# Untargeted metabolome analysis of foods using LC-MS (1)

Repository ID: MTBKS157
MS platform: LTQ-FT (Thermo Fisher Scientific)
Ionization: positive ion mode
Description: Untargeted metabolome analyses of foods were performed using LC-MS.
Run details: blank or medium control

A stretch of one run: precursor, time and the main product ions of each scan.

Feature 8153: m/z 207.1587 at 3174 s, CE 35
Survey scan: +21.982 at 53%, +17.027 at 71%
{88.9044, 137}
{101.0371, 42}
{114.9561, 22}
{132.9874, 428}
{145.0520, 465}
{149.1134, 27}
{150.9412, 999}
{163.0763, 13}
{164.8619, 50}
{166.0186, 18}
{166.8239, 14}
{171.1908, 22}
{189.0027, 43}
{195.1156, 18}

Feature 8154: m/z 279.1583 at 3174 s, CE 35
{109.1440, 62}
{139.0381, 38}
{149.0384, 231}
{166.9387, 160}
{197.2089, 36}
{204.8563, 999}
{211.1778, 36}
{221.2325, 20}
{230.0959, 35}
{233.1613, 77}
{237.0126, 17}
{251.1918, 69}
{261.2111, 286}
{275.0454, 77}

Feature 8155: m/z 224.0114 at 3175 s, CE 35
{122.9351, 12}
{178.0661, 17}
{182.8671, 999}
{200.8116, 24}
{206.0729, 109}
{207.1458, 748}
{208.0500, 19}

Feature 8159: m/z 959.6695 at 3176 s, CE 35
{828.7785, 999}

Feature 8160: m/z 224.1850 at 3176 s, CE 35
{182.9331, 999}
{201.1046, 59}
{206.0798, 53}
{207.1282, 933}

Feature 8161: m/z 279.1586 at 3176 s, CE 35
{133.0431, 19}
{148.9946, 76}
{166.9198, 68}
{174.9912, 24}
{179.0980, 24}
{195.1269, 23}
{200.8888, 21}
{204.9850, 999}
{221.0258, 82}
{223.0289, 29}
{235.0675, 77}
{243.1711, 62}
{255.8417, 51}
{261.1542, 316}

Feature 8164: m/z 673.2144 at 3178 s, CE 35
{226.1923, 417}
{473.0640, 740}
{601.0316, 269}
{627.7372, 999}

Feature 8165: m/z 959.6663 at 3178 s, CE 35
{830.7983, 508}
{929.8060, 999}
{941.0324, 277}

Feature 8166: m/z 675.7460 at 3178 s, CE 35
{302.7786, 391}
{632.8000, 895}
{637.9687, 999}

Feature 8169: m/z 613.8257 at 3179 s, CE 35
{533.3099, 289}
{542.2495, 620}
{592.1763, 999}
{595.3750, 194}

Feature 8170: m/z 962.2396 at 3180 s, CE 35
{905.3937, 999}

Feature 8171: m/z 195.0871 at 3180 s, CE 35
{88.9831, 25}
{132.9341, 84}
{137.9922, 999}
{153.8954, 274}
{177.0963, 184}

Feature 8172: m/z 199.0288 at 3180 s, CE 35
{69.0979, 36}
{80.9820, 49}
{82.9719, 60}
{94.9260, 45}
{97.0869, 120}
{107.1241, 77}
{111.0304, 130}
{120.9631, 53}
{122.1438, 55}
{124.9373, 60}
{152.9246, 45}
{158.0616, 999}
{171.0117, 47}
{180.9533, 343}

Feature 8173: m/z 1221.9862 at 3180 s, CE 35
{396.7159, 106}
{442.9429, 158}
{778.2838, 158}
{989.6394, 222}
{990.2421, 60}
{1089.9990, 999}
{1090.6206, 282}

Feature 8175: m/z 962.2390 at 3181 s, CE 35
{712.9685, 999}

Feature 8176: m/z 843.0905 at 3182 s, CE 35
{347.1327, 281}
{825.0873, 474}
{835.9554, 999}

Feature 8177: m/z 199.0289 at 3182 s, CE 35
{66.9697, 76}
{81.0744, 86}
{82.9420, 103}
{93.0444, 157}
{96.8562, 336}
{100.0016, 80}
{107.0104, 138}
{111.0047, 204}
{114.0224, 108}
{124.9397, 70}
{135.1190, 110}
{157.8778, 999}
{163.1319, 71}
{180.9767, 281}

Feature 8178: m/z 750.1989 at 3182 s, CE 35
{733.7447, 999}

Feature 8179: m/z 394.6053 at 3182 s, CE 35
{112.9387, 249}
{145.1192, 221}
{158.9129, 169}
{204.8871, 178}
{222.9594, 133}
{253.2127, 384}
{286.8184, 192}
{327.3289, 323}
{331.1469, 69}
{332.2963, 68}
{333.4142, 215}
{359.3508, 75}
{363.2139, 133}
{377.1977, 999}

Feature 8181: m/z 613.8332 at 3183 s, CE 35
{450.0477, 348}
{557.3067, 456}
{580.3548, 680}
{595.2694, 999}
{606.9981, 547}

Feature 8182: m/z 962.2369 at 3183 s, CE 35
{558.1414, 306}
{645.2854, 524}
{925.9608, 999}

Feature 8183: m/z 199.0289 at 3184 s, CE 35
{67.0321, 87}
{68.9481, 130}
{78.9128, 73}
{81.0275, 99}
{82.9476, 120}
{94.1083, 98}
{96.9413, 64}
{109.9172, 72}
{110.9701, 186}
{121.1194, 174}
{134.9914, 69}
{141.0401, 159}
{158.0282, 999}
{181.1524, 432}

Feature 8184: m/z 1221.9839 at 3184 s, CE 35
{395.6592, 293}
{778.9954, 204}
{891.1096, 373}
{990.1206, 884}
{1090.0608, 999}

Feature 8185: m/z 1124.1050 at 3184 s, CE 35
{795.2997, 399}
{892.2777, 612}
{1005.5408, 961}
{1033.5177, 999}

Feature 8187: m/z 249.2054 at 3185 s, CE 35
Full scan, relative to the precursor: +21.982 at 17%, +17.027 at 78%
{163.1305, 42}
{173.0197, 999}
{174.9314, 181}
{193.2146, 20}
{221.0914, 74}
{230.9755, 322}

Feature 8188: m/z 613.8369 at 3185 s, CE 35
{596.0565, 999}

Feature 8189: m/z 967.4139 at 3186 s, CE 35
{280.9582, 999}

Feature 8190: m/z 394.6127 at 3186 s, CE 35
{159.0490, 193}
{228.2434, 641}
{307.1880, 139}
{353.3052, 120}
{376.1915, 380}
{377.2722, 999}
{385.3755, 203}

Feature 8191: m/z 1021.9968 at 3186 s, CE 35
{666.2217, 132}
{678.4223, 48}
{778.1038, 245}
{789.5280, 146}
{790.1357, 26}
{869.9937, 52}
{871.2073, 120}
{890.1504, 999}
{891.0110, 194}

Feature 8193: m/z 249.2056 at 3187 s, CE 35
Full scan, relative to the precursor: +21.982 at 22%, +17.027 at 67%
{100.9575, 54}
{114.0376, 39}
{114.8929, 190}
{116.8491, 91}
{163.0840, 13}
{172.9821, 999}
{175.1584, 102}
{186.9433, 44}
{193.0824, 27}
{206.0270, 23}
{208.0009, 28}
{231.0038, 215}

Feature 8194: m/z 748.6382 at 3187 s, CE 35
{201.4350, 188}
{218.6551, 168}
{334.9070, 271}
{727.5397, 999}
{733.6060, 81}

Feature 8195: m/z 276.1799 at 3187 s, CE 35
{161.1336, 154}
{165.0732, 329}
{168.8888, 176}
{197.2230, 125}
{199.9719, 186}
{205.1539, 255}
{212.9659, 401}
{230.8712, 165}
{234.8737, 514}
{240.8967, 652}
{245.0466, 210}
{248.0470, 195}
{258.2712, 999}
{258.9297, 709}

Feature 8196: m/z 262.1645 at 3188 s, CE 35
{139.1776, 101}
{188.1990, 54}
{204.1050, 36}
{221.0184, 432}
{225.8407, 318}
{226.8635, 999}
{231.1433, 36}
{232.1447, 66}
{234.2771, 30}
{239.1855, 61}
{243.8242, 381}
{245.0213, 180}

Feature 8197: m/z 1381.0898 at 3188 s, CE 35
{1220.2606, 999}

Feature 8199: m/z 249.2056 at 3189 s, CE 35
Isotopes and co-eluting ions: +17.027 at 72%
{101.0347, 20}
{114.9504, 303}
{116.9908, 96}
{132.9694, 23}
{153.0758, 27}
{172.9093, 999}
{175.0300, 76}
{176.0877, 13}
{177.1137, 23}
{193.2375, 18}
{203.1947, 27}
{208.0624, 14}
{230.9931, 125}
{237.9492, 38}

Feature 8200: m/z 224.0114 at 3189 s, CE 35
{124.1476, 14}
{182.8493, 999}
{200.7690, 31}
{207.1460, 403}

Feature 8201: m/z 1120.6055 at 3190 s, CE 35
{793.7645, 365}
{1020.8477, 999}
{1053.3752, 582}

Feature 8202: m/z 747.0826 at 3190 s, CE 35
{588.2271, 419}
{692.7370, 352}
{724.9968, 664}
{736.8228, 999}

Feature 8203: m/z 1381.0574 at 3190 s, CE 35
{1175.2678, 999}

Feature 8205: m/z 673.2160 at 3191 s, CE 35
{296.1096, 497}
{533.1860, 729}
{630.2397, 999}
{634.7619, 136}
{655.2205, 342}
{658.6526, 193}

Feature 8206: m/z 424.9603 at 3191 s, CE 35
{144.9310, 401}
{158.9460, 327}
{251.9875, 474}
{273.2256, 437}
{301.1573, 999}
{346.3003, 436}
{365.2401, 547}

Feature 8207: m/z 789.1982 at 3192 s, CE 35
{474.9005, 835}
{771.9921, 999}

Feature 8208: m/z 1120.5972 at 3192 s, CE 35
{1101.7881, 999}

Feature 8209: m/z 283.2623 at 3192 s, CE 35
{111.0630, 72}
{134.1495, 50}
{157.1974, 243}
{183.1434, 83}
{195.0959, 141}
{242.0582, 55}
{243.0512, 42}
{247.3132, 70}
{265.1137, 999}

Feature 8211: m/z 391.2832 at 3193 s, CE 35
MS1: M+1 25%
{126.9155, 107}
{148.9907, 999}
{149.9512, 445}
{166.9301, 235}
{167.7929, 130}
{212.0077, 228}
{260.7091, 150}
{279.1050, 536}
{280.0997, 428}
{325.1490, 174}
{335.0113, 168}
{339.2595, 157}
{350.9890, 221}
{373.9173, 221}

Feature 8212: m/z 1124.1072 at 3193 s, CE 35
{966.6704, 260}
{992.3103, 999}

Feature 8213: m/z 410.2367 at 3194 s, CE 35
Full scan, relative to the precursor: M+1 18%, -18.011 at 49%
{137.0496, 261}
{351.3927, 999}
{392.3697, 460}
{393.3089, 345}

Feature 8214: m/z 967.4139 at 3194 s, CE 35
{421.6257, 254}
{575.9272, 456}
{799.6017, 999}

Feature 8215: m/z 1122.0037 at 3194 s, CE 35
{666.1790, 44}
{678.0161, 141}
{705.3738, 85}
{766.0963, 178}
{778.2532, 78}
{877.9767, 272}
{889.9930, 169}
{891.4833, 61}
{969.8563, 95}
{990.0803, 999}
{991.0293, 503}
{1058.0901, 176}

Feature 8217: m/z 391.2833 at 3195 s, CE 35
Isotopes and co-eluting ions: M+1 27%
{148.8971, 999}
{163.0283, 68}
{166.9657, 236}
{210.7679, 69}
{214.8563, 128}
{260.1889, 68}
{279.1050, 136}
{280.1382, 443}
{341.2243, 116}
{356.9945, 204}
{373.7737, 191}

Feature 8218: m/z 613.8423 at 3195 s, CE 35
{554.4523, 999}
{594.4134, 725}
{595.6071, 399}

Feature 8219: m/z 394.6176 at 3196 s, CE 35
{161.0492, 200}
{196.9890, 121}
{235.2952, 101}
{255.0454, 95}
{259.2593, 73}
{276.1243, 200}
{293.1627, 36}
{307.1943, 47}
{326.9988, 201}
{345.1837, 62}
{357.9040, 219}
{376.2517, 424}
{377.3399, 999}
{379.2039, 57}

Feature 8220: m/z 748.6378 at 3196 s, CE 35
{651.7143, 968}
{660.3008, 999}
{693.1747, 456}
{728.9881, 722}
{730.0084, 532}

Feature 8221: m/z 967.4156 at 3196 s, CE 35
{768.9433, 402}
{837.7211, 611}
{868.9969, 149}
{955.4748, 999}

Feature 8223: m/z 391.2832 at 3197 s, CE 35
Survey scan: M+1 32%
{148.9504, 999}
{149.9154, 73}
{167.0326, 183}
{167.8685, 135}
{260.7416, 155}
{273.2231, 84}
{279.0004, 71}
{279.8412, 334}
{339.2466, 154}
{343.2497, 263}
{346.1035, 241}
{356.7772, 187}
{374.0842, 250}
{375.3716, 315}

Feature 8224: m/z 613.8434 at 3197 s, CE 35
{300.1272, 999}
{327.0652, 678}
{357.2999, 458}
{473.2662, 780}
{540.1148, 500}
{549.2293, 445}
{554.8298, 356}
{566.8621, 178}
{593.7914, 856}
{595.2139, 861}
{600.3858, 247}

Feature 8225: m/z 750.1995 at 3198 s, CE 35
{658.3788, 171}
{686.0168, 397}
{687.7123, 385}
{704.2707, 999}
{710.2147, 189}
{722.3381, 509}
{732.4992, 576}

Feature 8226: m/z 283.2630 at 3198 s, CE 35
{89.0026, 61}
{115.0130, 100}
{149.1382, 85}
{156.9673, 74}
{177.1289, 36}
{199.0732, 39}
{210.9322, 125}
{213.1250, 147}
{225.1522, 63}
{226.0135, 32}
{239.1562, 380}
{247.1969, 685}
{255.1224, 67}
{265.0731, 999}

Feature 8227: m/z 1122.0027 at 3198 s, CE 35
{412.1083, 46}
{447.7447, 42}
{555.2544, 36}
{678.4139, 46}
{758.4363, 85}
{767.5489, 21}
{778.2844, 24}
{790.1835, 208}
{878.1414, 358}
{879.1339, 106}
{889.8542, 130}
{971.5427, 68}
{990.1318, 999}
{991.1652, 303}

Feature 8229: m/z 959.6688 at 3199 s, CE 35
{959.4728, 999}
